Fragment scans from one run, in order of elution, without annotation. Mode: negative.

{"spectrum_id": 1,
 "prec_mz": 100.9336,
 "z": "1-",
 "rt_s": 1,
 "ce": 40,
 "data": [[83.931,100],[84.931,39]]}

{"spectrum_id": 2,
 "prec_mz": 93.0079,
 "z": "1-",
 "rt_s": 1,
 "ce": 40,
 "data": [[44.998,78],[47.002,100]]}

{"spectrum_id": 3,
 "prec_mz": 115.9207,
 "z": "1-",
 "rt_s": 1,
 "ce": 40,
 "data": [[89.015,8],[99.926,17],[115.921,100]]}

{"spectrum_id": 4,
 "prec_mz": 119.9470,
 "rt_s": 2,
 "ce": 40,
 "data": [[61.988,100],[93.021,4],[119.947,12]]}

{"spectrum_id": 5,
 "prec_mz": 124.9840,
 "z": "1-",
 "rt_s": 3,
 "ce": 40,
 "data": [[40.590,3],[60.418,3],[61.988,100],[72.986,3],[101.283,3]]}

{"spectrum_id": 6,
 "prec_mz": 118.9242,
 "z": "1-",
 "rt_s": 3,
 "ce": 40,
 "data": [[43.106,1],[49.691,1],[101.924,2],[118.924,100]]}

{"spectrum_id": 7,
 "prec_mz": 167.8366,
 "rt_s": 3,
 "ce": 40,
 "data": [[51.263,5],[101.604,6],[113.040,6],[132.868,100],[141.498,5],[167.837,30]]}

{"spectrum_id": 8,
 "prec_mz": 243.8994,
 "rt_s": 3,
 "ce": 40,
 "data": [[58.017,3],[61.988,50],[100.934,3],[175.154,3],[197.907,11],[202.079,100],[203.083,11],[227.066,10],[243.899,25]]}

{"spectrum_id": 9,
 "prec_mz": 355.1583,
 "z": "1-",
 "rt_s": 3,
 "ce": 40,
 "data": [[84.939,18],[99.926,12],[100.934,18],[116.929,62],[121.059,3],[202.079,100],[202.103,5],[203.082,17],[207.917,3],[297.154,4],[311.167,4],[355.158,80]]}

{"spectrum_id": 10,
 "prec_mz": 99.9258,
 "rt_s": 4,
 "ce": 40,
 "data": [[45.298,2],[76.012,2],[99.926,100]]}

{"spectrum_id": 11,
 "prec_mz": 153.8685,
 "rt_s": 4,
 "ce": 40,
 "data": [[56.331,6],[86.761,4],[153.869,100]]}

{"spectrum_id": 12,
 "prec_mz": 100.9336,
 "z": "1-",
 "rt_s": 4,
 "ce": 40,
 "data": [[42.583,34],[83.931,100],[86.559,38],[89.427,33],[92.383,37]]}

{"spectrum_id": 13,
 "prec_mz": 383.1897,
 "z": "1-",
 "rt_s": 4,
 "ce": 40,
 "data": [[61.989,5],[79.957,3],[84.917,3],[84.939,18],[94.910,3],[99.926,17],[100.934,24],[116.929,73],[202.079,100],[203.082,16],[294.961,3],[298.159,4],[325.185,10],[339.200,4],[383.190,96]]}

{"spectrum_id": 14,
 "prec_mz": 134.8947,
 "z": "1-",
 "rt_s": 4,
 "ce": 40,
 "data": [[80.041,21],[92.919,24],[93.035,19],[93.045,54],[99.926,100]]}

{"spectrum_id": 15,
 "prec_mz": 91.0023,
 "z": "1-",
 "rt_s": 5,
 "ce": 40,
 "data": [[44.998,77],[47.002,100],[66.010,9]]}

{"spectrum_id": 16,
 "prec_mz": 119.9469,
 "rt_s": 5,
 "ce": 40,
 "data": [[61.988,100],[93.021,7],[119.947,14]]}

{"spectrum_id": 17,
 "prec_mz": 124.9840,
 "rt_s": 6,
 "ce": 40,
 "data": [[61.988,100],[86.863,3],[87.797,2],[110.891,2]]}

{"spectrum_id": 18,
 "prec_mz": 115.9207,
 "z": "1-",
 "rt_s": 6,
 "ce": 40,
 "data": [[70.002,4],[78.047,4],[89.015,8],[99.926,17],[115.921,100]]}

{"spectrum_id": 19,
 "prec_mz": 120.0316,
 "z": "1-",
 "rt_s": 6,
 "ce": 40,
 "data": [[61.988,100],[93.021,7],[120.032,7]]}

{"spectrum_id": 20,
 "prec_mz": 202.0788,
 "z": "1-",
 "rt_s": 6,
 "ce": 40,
 "data": [[86.954,5],[100.934,12],[114.950,11],[116.928,4],[117.929,14],[202.079,100]]}

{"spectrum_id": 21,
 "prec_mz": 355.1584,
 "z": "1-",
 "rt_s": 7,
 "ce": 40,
 "data": [[61.988,6],[84.939,15],[99.926,9],[100.934,19],[116.929,59],[136.100,3],[192.231,3],[202.079,100],[203.083,16],[209.983,3],[297.153,7],[311.170,6],[355.158,74]]}

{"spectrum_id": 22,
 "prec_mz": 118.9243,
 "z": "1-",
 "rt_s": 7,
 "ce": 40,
 "data": [[66.010,2],[118.924,100]]}

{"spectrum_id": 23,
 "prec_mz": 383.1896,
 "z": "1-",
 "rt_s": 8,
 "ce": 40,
 "data": [[61.988,4],[84.939,13],[99.926,10],[100.934,20],[116.929,67],[131.038,3],[202.079,100],[202.103,4],[203.083,15],[325.185,10],[339.197,6],[383.190,94]]}

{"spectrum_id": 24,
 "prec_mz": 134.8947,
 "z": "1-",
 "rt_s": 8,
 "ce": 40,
 "data": [[46.673,25],[72.727,24],[73.164,25],[73.239,27],[93.035,53],[93.046,62],[99.926,100]]}

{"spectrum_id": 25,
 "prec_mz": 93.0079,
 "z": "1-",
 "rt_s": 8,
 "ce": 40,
 "data": [[44.998,86],[47.002,100],[65.015,6]]}

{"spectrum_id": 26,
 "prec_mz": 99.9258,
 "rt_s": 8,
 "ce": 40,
 "data": [[42.260,2],[61.988,4],[99.926,100]]}

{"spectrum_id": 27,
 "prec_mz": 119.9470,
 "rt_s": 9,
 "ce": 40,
 "data": [[61.988,100],[93.020,5],[119.947,14]]}

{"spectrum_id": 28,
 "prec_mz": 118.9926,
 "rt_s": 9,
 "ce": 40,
 "data": [[118.924,100],[118.993,7],[119.016,2],[119.035,2]]}

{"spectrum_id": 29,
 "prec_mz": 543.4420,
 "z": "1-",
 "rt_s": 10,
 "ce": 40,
 "data": [[57.976,2],[61.989,2],[63.962,15],[66.010,3],[177.095,11],[188.095,3],[202.079,28],[203.083,5],[229.131,2],[229.160,33],[233.158,3],[244.159,4],[245.166,13],[247.172,2],[257.155,2],[270.162,3],[313.167,2],[402.208,4],[430.196,2],[459.280,28],[486.375,1],[543.442,100]]}

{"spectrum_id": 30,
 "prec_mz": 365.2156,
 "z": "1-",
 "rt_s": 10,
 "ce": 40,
 "data": [[148.053,100],[149.056,68],[179.017,4],[180.021,3],[180.043,3],[202.079,14],[203.084,2]]}

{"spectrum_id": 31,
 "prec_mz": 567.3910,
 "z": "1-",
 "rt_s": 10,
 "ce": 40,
 "data": [[133.066,100],[134.069,35],[150.069,3],[180.025,6],[181.029,3],[202.079,6],[217.163,3],[350.228,21],[351.232,32],[383.222,3]]}

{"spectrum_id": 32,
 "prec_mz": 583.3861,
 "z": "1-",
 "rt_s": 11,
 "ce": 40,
 "data": [[61.988,4],[63.962,85],[64.970,3],[80.917,3],[133.066,24],[149.061,10],[180.025,2],[202.079,19],[203.083,4],[215.148,19],[233.158,100],[350.228,4],[365.215,4],[366.224,13],[583.387,9]]}

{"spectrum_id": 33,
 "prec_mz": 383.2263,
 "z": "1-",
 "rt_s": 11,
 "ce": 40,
 "data": [[57.976,16],[61.988,6],[63.962,100],[66.009,8],[84.939,18],[99.008,6],[99.926,15],[100.934,22],[116.929,76],[164.047,4],[173.119,10],[202.079,51],[203.081,7],[227.165,11],[233.158,75],[237.116,8],[271.106,3],[299.259,9],[303.075,6],[321.187,3],[339.197,7],[341.184,3]]}

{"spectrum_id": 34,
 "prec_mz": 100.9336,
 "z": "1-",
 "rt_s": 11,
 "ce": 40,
 "data": [[81.820,29],[83.931,67],[84.931,100],[85.615,29]]}

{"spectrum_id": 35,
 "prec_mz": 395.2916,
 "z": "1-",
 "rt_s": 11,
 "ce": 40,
 "data": [[61.988,11],[63.963,20],[84.939,3],[100.934,3],[102.098,3],[116.928,11],[132.058,3],[148.053,4],[173.119,12],[202.079,100],[202.103,3],[203.083,16],[241.147,6],[241.181,17],[249.153,10],[281.050,3],[313.181,6],[329.087,21],[358.040,3],[361.286,8],[379.296,74]]}

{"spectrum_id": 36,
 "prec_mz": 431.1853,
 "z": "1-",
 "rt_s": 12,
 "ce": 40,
 "data": [[61.988,100],[78.959,2],[145.030,3],[149.001,4],[202.079,37],[203.083,7],[205.160,3],[355.168,20],[385.178,15],[431.183,19]]}

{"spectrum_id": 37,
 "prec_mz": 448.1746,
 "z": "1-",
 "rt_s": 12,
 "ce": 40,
 "data": [[61.988,100],[202.079,11],[203.083,2]]}

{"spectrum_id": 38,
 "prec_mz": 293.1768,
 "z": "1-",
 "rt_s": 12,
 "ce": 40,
 "data": [[71.014,4],[96.960,42],[128.945,3],[164.115,4],[192.115,6],[202.079,100],[203.083,20],[220.147,36],[221.155,85],[236.105,71],[293.179,90]]}

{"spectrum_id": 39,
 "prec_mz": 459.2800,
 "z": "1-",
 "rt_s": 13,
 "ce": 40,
 "data": [[57.976,24],[61.988,19],[66.010,22],[188.096,12],[189.100,7],[202.079,39],[203.083,5],[227.055,5],[229.133,4],[230.139,3],[244.158,12],[245.165,91],[246.169,100],[270.160,12],[271.164,18],[313.167,4],[314.170,10],[347.153,8],[348.157,11],[403.213,10]]}

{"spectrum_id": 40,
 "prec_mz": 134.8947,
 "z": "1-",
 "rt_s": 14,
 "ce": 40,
 "data": [[41.083,13],[51.808,12],[54.223,13],[76.838,15],[93.034,25],[93.046,18],[99.926,100],[105.254,13]]}

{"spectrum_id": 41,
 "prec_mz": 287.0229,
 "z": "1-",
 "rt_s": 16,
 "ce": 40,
 "data": [[61.989,4],[68.996,13],[94.909,2],[112.986,20],[119.087,13],[163.077,21],[202.079,100],[202.103,4],[203.082,15],[287.025,3]]}

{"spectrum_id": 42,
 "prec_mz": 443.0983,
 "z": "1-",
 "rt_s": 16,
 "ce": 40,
 "data": [[61.988,7],[82.954,7],[87.085,2],[118.992,2],[202.054,4],[202.058,2],[202.079,100],[202.103,3],[203.082,13],[227.063,3],[325.987,2]]}

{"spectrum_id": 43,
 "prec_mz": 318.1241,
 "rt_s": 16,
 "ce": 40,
 "data": [[61.988,51],[202.079,100],[202.103,4],[203.082,17],[221.841,6],[268.904,4]]}

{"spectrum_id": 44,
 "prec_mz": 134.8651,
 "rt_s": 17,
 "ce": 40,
 "data": [[99.926,41],[134.867,100]]}

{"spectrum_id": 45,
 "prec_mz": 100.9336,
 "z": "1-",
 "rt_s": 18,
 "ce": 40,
 "data": [[73.930,25],[83.931,100],[84.931,50]]}

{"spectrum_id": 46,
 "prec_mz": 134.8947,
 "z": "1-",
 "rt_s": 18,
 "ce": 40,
 "data": [[54.546,7],[55.725,7],[65.677,7],[89.228,8],[89.425,8],[93.034,22],[93.046,100],[99.926,51]]}

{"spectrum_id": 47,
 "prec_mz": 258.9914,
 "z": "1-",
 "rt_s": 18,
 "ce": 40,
 "data": [[99.926,7],[100.934,7],[116.929,100],[147.992,4],[191.055,3],[196.992,16],[202.079,91],[203.082,19],[240.981,6],[258.992,52]]}

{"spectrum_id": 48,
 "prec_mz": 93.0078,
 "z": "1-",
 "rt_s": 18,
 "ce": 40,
 "data": [[44.998,74],[47.002,100],[65.015,9]]}

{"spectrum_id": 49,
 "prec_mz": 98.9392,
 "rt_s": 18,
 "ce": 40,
 "data": [[71.014,1],[98.939,100]]}

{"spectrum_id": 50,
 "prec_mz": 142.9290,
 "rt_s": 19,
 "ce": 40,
 "data": [[98.939,100],[113.926,6],[142.929,2]]}

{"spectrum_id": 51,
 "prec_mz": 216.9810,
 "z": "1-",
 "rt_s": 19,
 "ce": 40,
 "data": [[57.035,3],[61.989,3],[84.939,4],[99.926,4],[100.934,6],[114.949,3],[114.994,3],[116.929,100],[158.939,7],[198.970,4],[199.851,18],[202.054,3],[202.079,74],[203.083,12],[216.981,29]]}

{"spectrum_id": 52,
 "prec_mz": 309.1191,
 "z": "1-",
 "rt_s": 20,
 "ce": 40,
 "data": [[61.988,8],[101.061,15],[161.045,3],[202.058,2],[202.079,100],[203.083,12],[227.055,12]]}

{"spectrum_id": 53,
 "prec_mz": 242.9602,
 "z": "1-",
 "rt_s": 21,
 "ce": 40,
 "data": [[100.934,13],[114.934,11],[116.929,26],[154.980,4],[202.079,100],[203.083,15],[227.055,10],[242.960,13]]}

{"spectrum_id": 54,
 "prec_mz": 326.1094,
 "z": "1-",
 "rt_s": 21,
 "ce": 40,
 "data": [[61.988,52],[75.879,3],[133.148,3],[183.012,5],[184.016,5],[202.079,100],[203.082,16],[290.076,6]]}

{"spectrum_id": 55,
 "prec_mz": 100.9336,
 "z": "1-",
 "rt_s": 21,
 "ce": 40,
 "data": [[48.199,51],[83.931,100]]}

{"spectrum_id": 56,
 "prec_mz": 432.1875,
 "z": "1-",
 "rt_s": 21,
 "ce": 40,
 "data": [[61.988,100],[202.079,18],[203.083,4],[311.170,2]]}

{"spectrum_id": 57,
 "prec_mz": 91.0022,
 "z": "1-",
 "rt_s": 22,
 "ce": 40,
 "data": [[44.998,66],[47.002,100],[65.015,7],[66.010,8]]}

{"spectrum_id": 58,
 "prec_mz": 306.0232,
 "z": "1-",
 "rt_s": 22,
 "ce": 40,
 "data": [[61.988,18],[107.050,9],[131.051,3],[133.066,54],[177.056,74],[202.079,31],[203.083,5],[221.046,100],[306.024,7]]}

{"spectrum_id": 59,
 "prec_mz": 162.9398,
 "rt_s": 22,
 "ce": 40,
 "data": [[61.988,77],[91.055,31],[115.921,4],[116.921,100],[118.993,38]]}

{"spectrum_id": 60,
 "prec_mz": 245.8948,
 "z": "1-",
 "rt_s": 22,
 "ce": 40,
 "data": [[61.988,100],[153.909,2],[199.902,20],[202.079,10],[203.082,2],[245.895,30]]}

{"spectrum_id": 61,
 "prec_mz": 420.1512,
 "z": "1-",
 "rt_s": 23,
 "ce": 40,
 "data": [[61.988,100],[202.079,7]]}

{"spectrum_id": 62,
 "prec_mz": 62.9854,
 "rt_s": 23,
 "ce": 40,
 "data": [[44.027,1],[59.910,1],[62.985,100]]}

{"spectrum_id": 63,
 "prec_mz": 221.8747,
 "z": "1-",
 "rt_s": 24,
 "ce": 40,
 "data": [[61.019,2],[61.988,100],[141.957,2],[161.885,97],[202.056,2],[202.079,89],[203.082,13]]}

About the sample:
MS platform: Thermo Orbitrap Exploris 240
Preparation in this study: Frozen ground tissue extracted with biphasic MTBE/water/acetonitrile; aqueous phase analysed by HILIC ( BEH) on Orbitrap Exploris 240, negative mode; MS/MS on pooled samples.
Run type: pooled QC
Sample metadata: chromatography: HILIC; Acquity BEH (50 mm length × 2.1 mm i.d. 1.7 µm particle size); treatment factor: No Treatment; material: Plant; tissue factor: Pooled Sample
Study: Untargeted analysis of Gastrolobium bilobum
Accession: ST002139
